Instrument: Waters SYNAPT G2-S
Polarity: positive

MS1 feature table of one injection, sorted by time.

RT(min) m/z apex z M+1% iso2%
0.30 197.908 4.6e2 - - -
0.30 187.126 3.1e2 - - -
0.30 197.918 1.5e2 - - -
0.71 292.103 1.3e3 - - -
0.77 114.066 1.4e3 - - -
0.77 217.082 1.3e3 - - -
0.77 155.082 1.2e3 - - -
0.77 189.087 1.2e3 - - -
0.77 126.055 1.0e3 - - -
0.85 211.107 1.5e3 - - -
0.85 184.060 1.5e3 - - -
0.85 102.055 1.5e3 - - -
0.85 230.113 1.5e3 - - -
0.85 201.087 1.4e3 - - -
0.85 169.096 1.4e3 - - -
0.85 185.092 1.4e3 - - -
0.85 156.065 1.3e3 - - -
0.85 159.113 1.3e3 - - -
0.85 153.041 1.3e3 - - -
0.85 235.118 1.2e3 - - -
0.85 120.066 1.2e3 - - -
0.85 302.135 1.2e3 - - -
0.85 154.049 1.2e3 - - -
0.85 244.130 1.2e3 - - -
0.85 137.059 1.0e3 - - -
0.85 270.146 9.2e2 - - -
0.91 203.139 1.5e3 - - -
0.91 131.930 1.2e3 - - -
0.99 197.902 7.8e2 - - -
0.99 118.920 5.5e2 - - -
0.99 271.907 3.1e2 - - -
0.99 231.888 2.4e2 - - -
1.05 240.086 7.2e2 - - -
1.05 341.030 3.6e2 - - -
1.05 264.933 3.0e2 - - -
1.05 187.127 2.9e2 - - -
1.11 205.118 1.4e3 - - -
1.11 229.139 1.0e3 - - -
1.11 374.102 5.3e2 - - -
1.11 198.131 4.8e2 - - -
